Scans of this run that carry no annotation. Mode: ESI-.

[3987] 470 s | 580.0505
<mz>54.045 60.929 60.932 60.960 109.896 214.950 308.062 315.706 367.035 487.675 491.045 540.030 559.035 560.044 580.050</mz>
<intensity>0.007 0.012 0.009 0.007 0.010 0.007 0.008 0.009 0.098 0.008 0.017 0.011 0.026 0.018 1.000</intensity>

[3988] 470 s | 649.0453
<mz>60.931 109.048 171.202 213.014 327.006 387.023 435.022 519.468 580.045 629.042 649.046</mz>
<intensity>0.036 0.014 0.014 0.033 0.019 0.026 0.186 0.015 0.026 0.037 1.000</intensity>

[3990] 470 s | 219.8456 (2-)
<mz>129.866 143.898 159.893 160.842 166.867 184.876 201.834 201.879 202.887 219.845</mz>
<intensity>0.017 0.006 0.009 0.116 0.005 0.015 0.025 0.017 0.017 1.000</intensity>

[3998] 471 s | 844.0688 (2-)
<mz>128.317 153.015 187.254 187.274 189.258 218.991 219.016 347.261 365.268 743.026 810.568 844.074</mz>
<intensity>0.063 0.061 0.057 0.059 0.064 0.123 0.135 0.341 0.084 0.098 0.107 1.000</intensity>

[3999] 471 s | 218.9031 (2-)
<mz>60.787 60.931 64.483 75.757 109.229 115.358 127.870 129.867 132.990 133.729 135.024 143.613 159.894 160.842 170.987 174.990 175.037 178.993 184.876 190.992 198.983 199.000 199.017 201.835 201.879 202.888</mz>
<intensity>0.099 0.252 0.101 0.089 0.094 0.084 0.100 0.225 0.231 0.103 0.101 0.092 0.152 1.000 0.366 0.968 0.213 0.570 0.138 0.401 0.435 0.565 0.137 0.286 0.163 0.098</intensity>

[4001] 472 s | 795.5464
<mz>56.906 96.959 160.871 213.014 214.075 218.930 273.204 274.702 373.324 513.290 795.546</mz>
<intensity>0.137 0.372 0.141 0.166 0.149 0.714 0.176 0.155 0.148 0.382 1.000</intensity>

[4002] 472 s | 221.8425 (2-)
<mz>60.580 121.029 133.044 154.992 161.893 162.839 176.837 176.905 177.035 186.872 199.909 200.997 201.880 202.887 203.832 203.876 204.884 218.921 219.845 221.843</mz>
<intensity>0.007 0.006 0.007 0.009 0.008 0.162 0.017 0.006 0.009 0.010 0.005 0.008 0.006 0.009 0.024 0.009 0.014 0.017 0.007 1.000</intensity>

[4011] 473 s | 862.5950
<mz>60.931 213.014 301.352 345.109 404.313 702.467</mz>
<intensity>1.000 0.635 0.407 0.416 0.440 0.550</intensity>

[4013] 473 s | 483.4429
<mz>59.013 60.930 87.026 122.952 402.122 423.420 438.774 483.443</mz>
<intensity>1.000 0.091 0.043 0.037 0.039 0.063 0.036 0.512</intensity>

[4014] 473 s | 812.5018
<mz>60.925 60.928 73.015 100.904 185.865 277.218 347.308 356.950 401.239 701.640</mz>
<intensity>0.073 0.180 0.061 0.067 0.074 1.000 0.065 0.066 0.063 0.126</intensity>

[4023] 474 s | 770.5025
<mz>60.931 227.201 275.202 318.656 702.186 702.313 753.965</mz>
<intensity>0.472 0.827 1.000 0.212 0.412 0.248 0.243</intensity>

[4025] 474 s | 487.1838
<mz>60.929 60.932 73.040 85.040 173.057 250.946 259.107 446.992 487.184</mz>
<intensity>0.058 0.098 0.643 0.067 0.059 0.044 1.000 0.048 0.594</intensity>

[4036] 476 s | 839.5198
<mz>60.937 61.987 277.218 710.920 711.064 729.151</mz>
<intensity>0.077 1.000 0.065 0.089 0.088 0.038</intensity>

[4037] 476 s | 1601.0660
<mz>183.511 200.408 215.068 215.094 277.218 278.222 301.659 362.461 615.973 762.515 763.522</mz>
<intensity>0.049 0.051 0.599 0.182 1.000 0.242 0.086 0.053 0.063 0.146 0.070</intensity>

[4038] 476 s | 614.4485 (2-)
<mz>56.060 60.920 73.496 82.712 82.886 84.018 84.024 100.288 126.286 127.327 159.377 173.149 215.067 285.469 362.238 390.626 451.250 612.392 614.447</mz>
<intensity>0.028 0.068 0.034 0.026 0.029 0.026 0.023 0.025 0.029 0.032 0.029 0.027 0.470 0.026 1.000 0.029 0.029 0.028 0.110</intensity>

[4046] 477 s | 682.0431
<mz>60.930 89.023 136.073 136.879 143.011 213.014 257.022 373.454 380.942 383.033 453.034 514.300 650.054 682.043</mz>
<intensity>0.076 0.042 0.040 0.039 0.148 0.407 0.057 0.041 0.042 0.048 1.000 0.043 0.101 0.478</intensity>

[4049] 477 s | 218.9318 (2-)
<mz>60.937 99.737 104.791 132.990 154.993 158.893 160.841 170.987 174.990 175.037 178.992 179.010 184.874 190.992 198.982 199.000 201.834</mz>
<intensity>0.278 0.108 0.112 0.206 0.142 0.138 0.619 0.396 1.000 0.207 0.704 0.170 0.136 0.326 0.618 0.806 0.178</intensity>

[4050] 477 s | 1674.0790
<mz>277.217 301.216 327.230 631.121 712.022 762.514 1425.673</mz>
<intensity>1.000 0.281 0.132 0.115 0.444 0.235 0.132</intensity>

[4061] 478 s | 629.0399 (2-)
<mz>60.785 69.827 76.294 130.240 145.098 163.566 175.520 215.663 215.689 250.301 275.497 347.013 419.617 461.008 609.034 629.040</mz>
<intensity>0.042 0.016 0.015 0.016 0.020 0.017 0.016 0.140 0.052 0.017 0.019 0.021 0.018 0.020 0.029 1.000</intensity>

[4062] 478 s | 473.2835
<mz>64.964 98.055 126.858 194.987 205.160 344.998 353.908 432.993 457.258 473.284</mz>
<intensity>0.014 0.013 0.013 0.016 0.041 0.015 0.014 0.018 0.022 1.000</intensity>

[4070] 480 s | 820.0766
<mz>60.929 60.932 147.107 325.993 474.046 592.489 702.471 820.072</mz>
<intensity>0.189 0.323 0.137 0.139 0.167 0.151 0.306 1.000</intensity>

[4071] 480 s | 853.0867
<mz>60.930 60.933 78.958 129.011 152.996 213.015 301.218 702.625 853.090</mz>
<intensity>0.281 0.198 0.378 0.153 0.340 0.239 0.310 0.286 1.000</intensity>

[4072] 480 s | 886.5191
<mz>141.866 182.892 206.256 301.217 327.234 534.431 592.104 695.846 861.008</mz>
<intensity>0.805 0.655 0.637 0.732 1.000 0.677 0.671 0.791 0.777</intensity>

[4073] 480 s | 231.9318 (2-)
<mz>84.938 85.946 99.925 100.933 101.941 113.940 115.920 116.928 127.869 128.039 128.928 129.936 137.897 141.935 142.561 142.944 143.952 144.923 147.946 157.930 159.860 168.072 175.941 186.934 187.942 218.661 218.688 218.923</mz>
<intensity>0.252 0.078 0.770 0.305 0.061 0.096 0.556 0.458 0.099 0.038 0.047 0.321 0.053 0.057 0.042 0.320 0.478 0.233 0.149 0.103 0.059 0.041 1.000 0.470 0.612 0.072 0.039 0.140</intensity>

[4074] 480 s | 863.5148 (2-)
<mz>295.647 435.021 475.029 649.561 701.556 701.682 1341.919 1473.438</mz>
<intensity>0.403 1.000 0.551 0.384 0.584 0.503 0.443 0.393</intensity>

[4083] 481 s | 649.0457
<mz>60.887 90.947 213.015 215.161 215.187 283.313 327.003 347.009 367.018 387.025 416.203 424.694 435.023 473.149 580.049 629.036 649.046</mz>
<intensity>0.021 0.015 0.032 0.123 0.077 0.013 0.017 0.020 0.028 0.016 0.014 0.013 0.166 0.014 0.018 0.037 1.000</intensity>

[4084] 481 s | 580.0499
<mz>60.931 61.043 63.951 367.035 403.041 491.045 559.034 560.043 580.050</mz>
<intensity>0.020 0.007 0.010 0.085 0.011 0.019 0.014 0.021 1.000</intensity>

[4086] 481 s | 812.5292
<mz>59.013 60.927 78.958 129.927 168.043 224.070 257.228 260.812 275.202 277.183 277.218 301.218 301.704 303.234 329.249 415.960 542.876 702.757 726.365 739.184</mz>
<intensity>0.086 0.070 0.139 0.030 0.101 0.069 0.109 0.042 0.086 0.055 1.000 0.414 0.071 0.334 0.091 0.032 0.031 0.055 0.039 0.033</intensity>

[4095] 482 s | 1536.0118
<mz>108.409 119.228 161.134 214.189 272.214 277.214 301.217 301.703 382.505 541.168 701.812 1244.244 1291.216 1369.384</mz>
<intensity>0.184 0.252 0.194 0.207 0.224 0.810 1.000 0.657 0.213 0.226 0.240 0.239 0.209 0.273</intensity>

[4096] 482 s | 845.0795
<mz>72.914 218.992 219.017 262.936 306.046 306.257 724.667 845.072</mz>
<intensity>0.251 0.545 0.533 0.289 0.339 0.288 0.336 1.000</intensity>

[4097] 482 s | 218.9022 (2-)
<mz>60.930 60.933 82.466 104.695 132.990 135.024 152.995 154.992 158.892 160.841 170.987 174.990 175.037 178.993 186.887 190.992 198.981 198.999 201.835</mz>
<intensity>0.218 0.125 0.112 0.102 0.250 0.164 0.147 0.281 0.244 0.560 0.462 1.000 0.311 0.718 0.133 0.338 0.604 0.771 0.241</intensity>

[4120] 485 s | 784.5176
<mz>78.958 177.900 213.186 218.965 218.991 239.202 253.217 263.202 277.218 298.922 337.247 739.305</mz>
<intensity>0.284 0.218 0.298 0.489 0.626 0.621 0.438 0.602 1.000 0.236 0.252 0.273</intensity>

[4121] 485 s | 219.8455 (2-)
<mz>129.866 158.885 159.893 160.842 166.866 184.876 201.834 201.880 202.887 219.845</mz>
<intensity>0.015 0.010 0.016 0.097 0.005 0.012 0.026 0.008 0.019 1.000</intensity>

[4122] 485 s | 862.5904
<mz>60.927 213.015 628.855 702.021</mz>
<intensity>0.992 1.000 0.394 0.430</intensity>

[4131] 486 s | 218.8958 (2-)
<mz>60.930 60.933 96.611 98.048 107.923 113.657 115.335 117.019 123.083 129.866 132.990 154.781 154.992 159.895 160.842 170.987 171.004 174.990 175.037 177.721 178.992 179.009 190.992 198.591 198.982 198.999 201.835</mz>
<intensity>0.259 0.127 0.110 0.109 0.116 0.123 0.104 0.113 0.111 0.149 0.228 0.104 0.191 0.145 0.723 0.471 0.124 1.000 0.184 0.108 0.669 0.187 0.448 0.097 0.553 0.826 0.220</intensity>

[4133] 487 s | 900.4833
<mz>78.958 148.918 152.995 160.986 246.174 301.704 327.235 463.217 702.549</mz>
<intensity>0.529 0.144 1.000 0.141 0.138 0.515 0.381 0.142 0.295</intensity>

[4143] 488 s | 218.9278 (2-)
<mz>59.961 60.929 60.932 89.801 128.839 129.867 132.990 154.991 160.841 170.987 171.004 174.990 175.037 178.993 190.993 198.983 199.000 201.836</mz>
<intensity>0.123 0.235 0.156 0.099 0.114 0.192 0.150 0.147 0.776 0.441 0.126 1.000 0.288 0.587 0.271 0.534 0.856 0.180</intensity>

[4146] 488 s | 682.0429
<mz>60.928 92.994 123.999 143.010 213.014 229.008 239.009 432.785 453.034 650.047 682.043</mz>
<intensity>0.074 0.056 0.037 0.164 0.326 0.054 0.046 0.037 1.000 0.082 0.417</intensity>

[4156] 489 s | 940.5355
<mz>98.948 112.985 169.804 207.183 262.306 365.392 388.964 702.518</mz>
<intensity>0.157 1.000 0.207 0.169 0.171 0.190 0.171 0.293</intensity>

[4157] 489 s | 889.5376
<mz>61.987 75.083 468.915 712.391</mz>
<intensity>1.000 0.049 0.063 0.157</intensity>

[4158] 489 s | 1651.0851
<mz>139.304 161.159 190.783 266.028 275.201 277.216 278.219 279.230 327.231 556.717 712.532 749.944 823.518</mz>
<intensity>0.266 0.267 0.247 0.216 0.416 1.000 0.317 0.384 0.488 0.243 0.939 0.269 0.236</intensity>

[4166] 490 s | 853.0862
<mz>78.958 152.049 152.995 213.015 277.218 301.216 504.375 541.110 587.190 767.951 853.086</mz>
<intensity>0.178 0.145 0.390 0.191 0.466 0.200 0.144 0.176 0.173 0.197 1.000</intensity>

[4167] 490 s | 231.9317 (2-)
<mz>60.933 60.936 84.938 85.945 98.954 99.925 100.933 113.940 115.920 116.928 127.869 128.928 129.936 137.897 141.936 142.944 143.951 144.923 147.946 157.931 160.045 175.941 176.943 181.897 186.934 187.941 218.653 218.924</mz>
<intensity>0.039 0.046 0.248 0.064 0.038 0.993 0.364 0.095 0.612 0.460 0.127 0.061 0.341 0.054 0.049 0.345 0.519 0.290 0.171 0.131 0.045 1.000 0.036 0.046 0.510 0.655 0.104 0.107</intensity>

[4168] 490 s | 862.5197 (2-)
<mz>124.193 137.455 199.275 271.391 339.540 365.928 435.022 711.689 1177.131</mz>
<intensity>0.278 0.274 0.275 0.345 0.277 0.316 0.334 1.000 0.312</intensity>

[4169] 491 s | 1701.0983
<mz>182.968 204.668 277.218 278.219 283.243 301.649 327.230 328.236 345.190 502.296 711.446 711.583 812.522 813.530</mz>
<intensity>0.114 0.120 1.000 0.214 0.238 0.219 0.412 0.168 0.149 0.158 0.250 0.309 0.243 0.276</intensity>

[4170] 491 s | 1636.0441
<mz>124.777 231.379 243.468 278.940 283.241 301.215 327.230 417.934 561.276 711.558 808.502 877.415 1260.567</mz>
<intensity>0.259 0.281 0.226 0.221 0.548 0.938 1.000 0.236 0.251 0.888 0.277 0.272 0.284</intensity>

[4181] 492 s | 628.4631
<mz>79.956 362.238 628.463</mz>
<intensity>0.024 1.000 0.127</intensity>

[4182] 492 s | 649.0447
<mz>60.929 65.003 213.015 215.082 347.014 358.236 387.022 435.023 541.029 580.047 629.041 649.047</mz>
<intensity>0.040 0.017 0.016 0.014 0.022 0.015 0.019 0.189 0.016 0.023 0.032 1.000</intensity>

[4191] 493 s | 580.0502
<mz>150.184 215.854 249.911 299.034 328.062 367.035 471.041 491.046 559.036 560.043 580.050</mz>
<intensity>0.009 0.091 0.009 0.008 0.007 0.082 0.009 0.014 0.018 0.024 1.000</intensity>

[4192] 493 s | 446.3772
<mz>60.930 60.933 162.838 163.076 177.091 209.862 428.367 446.377</mz>
<intensity>0.008 0.010 0.017 0.264 0.006 0.006 0.007 1.000</intensity>

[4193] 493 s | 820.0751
<mz>60.931 61.936 161.147 277.217 404.705 702.415 702.546 733.061 820.077</mz>
<intensity>0.305 0.163 0.163 0.250 0.176 0.227 0.190 0.155 1.000</intensity>

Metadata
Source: Danio rerio
Instrument: Thermo Q Exactive HF-X Orbitrap
Study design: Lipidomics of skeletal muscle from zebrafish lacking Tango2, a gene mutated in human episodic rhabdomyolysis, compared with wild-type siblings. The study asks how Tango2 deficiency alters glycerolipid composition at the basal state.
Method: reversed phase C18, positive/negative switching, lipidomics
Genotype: wild type
Time: 4 weeks
Material: muscle
This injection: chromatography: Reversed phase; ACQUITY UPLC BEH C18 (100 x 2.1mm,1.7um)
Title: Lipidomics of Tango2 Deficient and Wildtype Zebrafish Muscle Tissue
